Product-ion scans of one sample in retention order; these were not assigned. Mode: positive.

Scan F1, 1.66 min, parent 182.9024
'105.0037' '51'
'113.9639' '138'
'131.9743' '122'
'132.9584' '72'
'134.9989' '494'
'153.0095' '638'
'154.9073' '109'
'155.9743' '82'
'159.9696' '54'
'162.9937' '999'
'172.9781' '62'
'177.9563' '50'
'182.9024' '268'

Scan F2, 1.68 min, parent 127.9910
'68.9830' '78'
'82.0145' '72'
'86.9565' '113'
'86.9647' '69'
'86.9933' '261'
'100.0248' '770'
'105.0037' '999'
'110.0092' '60'
'118.0352' '702'
'123.0140' '354'

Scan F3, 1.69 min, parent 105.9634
'56.9658' '620'
'71.0693' '249'
'71.9527' '48'
'84.0815' '64'
'84.9604' '999'
'86.9934' '60'
'89.0741' '46'
'89.0795' '335'
'100.0248' '486'
'102.9707' '537'
'105.9636' '73'

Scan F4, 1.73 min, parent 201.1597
'56.9659' '58'
'84.9604' '999'
'86.9563' '41'
'102.9708' '491'
'120.9811' '564'
'134.9635' '43'
'134.9991' '83'
'138.9915' '119'
'152.9743' '85'
'153.0095' '116'
'162.9581' '57'
'162.9939' '214'
'180.9688' '119'
'190.9534' '51'
'190.9887' '575'

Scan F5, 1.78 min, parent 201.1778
'56.9657' '72'
'84.9604' '999'
'102.9707' '434'
'120.9811' '541'
'134.9988' '81'
'138.9915' '128'
'152.9740' '76'
'153.0095' '116'
'162.9579' '58'
'162.9937' '175'
'180.9687' '99'
'190.9533' '58'
'190.9886' '556'

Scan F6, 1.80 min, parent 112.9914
'56.9658' '83'
'67.0551' '48'
'71.9411' '832'
'84.0643' '51'
'89.9515' '293'
'95.0610' '80'
'96.0580' '142'
'96.0642' '999'
'102.0223' '54'
'103.0257' '95'
'107.0013' '298'
'107.9618' '153'
'108.0037' '98'

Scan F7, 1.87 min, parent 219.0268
'62.9825' '181'
'70.0662' '46'
'82.9456' '892'
'84.0814' '328'
'85.0850' '83'
'86.9936' '116'
'90.9773' '235'
'92.0123' '46'
'97.9734' '40'
'130.0862' '303'
'159.0506' '999'
'177.0612' '683'
'187.8097' '49'

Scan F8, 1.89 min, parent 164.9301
'62.9827' '263'
'86.0971' '15'
'103.0953' '11'
'121.1057' '17'
'164.9302' '999'

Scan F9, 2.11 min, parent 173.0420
'70.0660' '677'
'72.0816' '174'
'84.0816' '54'
'130.0861' '41'
'147.1127' '48'
'149.9403' '39'
'173.0421' '999'

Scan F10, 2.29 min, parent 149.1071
'65.0395' '46'
'74.0244' '49'
'75.0277' '37'
'75.9106' '32'
'85.0483' '97'
'87.8624' '26'
'103.0588' '32'
'121.0283' '166'
'121.9659' '49'
'131.0533' '48'
'149.1074' '999'

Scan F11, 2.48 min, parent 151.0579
'56.0504' '555'
'57.0538' '593'
'61.0115' '289'
'62.0110' '60'
'62.0149' '162'
'74.0244' '40'
'74.0608' '50'
'75.0641' '51'
'88.0305' '82'
'102.0554' '125'
'103.0586' '279'
'104.0533' '313'
'105.0569' '999'
'133.0318' '70'
'134.0353' '919'
'151.0619' '234'

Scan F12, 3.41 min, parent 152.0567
'50.9340' '33'
'97.1044' '39'
'107.9604' '66'
'152.0567' '999'

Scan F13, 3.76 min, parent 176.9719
'82.8554' '60'
'89.8485' '64'
'93.2288' '52'
'105.5008' '63'
'132.0803' '105'
'133.7190' '59'
'142.5802' '65'
'152.2170' '67'
'160.0759' '999'

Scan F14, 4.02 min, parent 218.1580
'55.0552' '45'
'56.0585' '45'
'72.0816' '999'
'73.0850' '697'
'218.1588' '150'

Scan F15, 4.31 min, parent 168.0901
'120.0810' '999'
'121.0844' '262'
'122.0878' '790'
'168.0916' '75'

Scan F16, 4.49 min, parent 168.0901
'120.0811' '999'
'121.0845' '250'
'122.0879' '825'
'133.0555' '42'
'168.0920' '95'

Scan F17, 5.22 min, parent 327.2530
'57.0708' '999'
'70.0661' '106'
'75.9121' '56'
'127.1120' '293'
'170.8492' '69'
'214.1278' '75'
'327.2516' '458'

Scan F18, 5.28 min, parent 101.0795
'55.0552' '999'
'59.0501' '319'
'83.0498' '198'
'101.0793' '88'

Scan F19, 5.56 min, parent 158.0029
'86.0970' '60'
'97.0082' '318'
'106.9923' '162'
'125.0027' '999'

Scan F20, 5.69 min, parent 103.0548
'51.9356' '64'
'53.9126' '65'
'60.0453' '284'
'61.0406' '114'
'75.9110' '63'
'95.0498' '224'
'103.0548' '999'

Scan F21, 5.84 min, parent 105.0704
'79.0550' '164'
'95.0497' '76'
'101.8786' '15'
'103.0548' '116'
'105.0703' '999'

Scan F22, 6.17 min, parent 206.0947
'119.0688' '66'
'133.0842' '41'
'145.0842' '103'
'146.0600' '140'
'147.0635' '495'
'160.0953' '73'
'171.0634' '44'
'189.0739' '999'

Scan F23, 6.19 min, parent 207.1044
'118.0654' '42'
'146.0600' '159'
'146.0875' '71'
'147.0636' '201'
'148.0664' '350'
'159.0919' '44'
'161.0979' '47'
'189.0741' '55'
'190.0764' '999'

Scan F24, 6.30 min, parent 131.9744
'62.9300' '42'
'69.0706' '46'
'86.0971' '999'
'90.9040' '110'
'90.9484' '61'
'122.0196' '92'

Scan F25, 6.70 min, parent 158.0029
'97.0082' '351'
'106.9926' '184'
'125.0027' '999'

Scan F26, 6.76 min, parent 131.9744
'86.0971' '999'
'90.9038' '186'
'97.0097' '54'
'99.0036' '42'
'122.0194' '108'
'126.9244' '49'

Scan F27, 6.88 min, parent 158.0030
'97.0082' '360'
'106.9925' '161'
'125.0028' '999'

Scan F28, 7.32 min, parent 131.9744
'72.9380' '48'
'86.0971' '999'
'90.9037' '168'
'90.9482' '53'
'99.0039' '64'
'113.9638' '42'
'121.9669' '50'
'122.0195' '127'

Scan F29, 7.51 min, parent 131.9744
'62.9299' '56'
'86.0971' '999'
'90.9038' '197'
'104.0500' '50'
'108.9144' '52'
'121.9663' '45'
'122.0197' '59'
'126.9247' '68'

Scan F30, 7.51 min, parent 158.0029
'97.0084' '287'
'106.9924' '121'
'125.0027' '999'

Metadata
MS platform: Q Exactive
Sample: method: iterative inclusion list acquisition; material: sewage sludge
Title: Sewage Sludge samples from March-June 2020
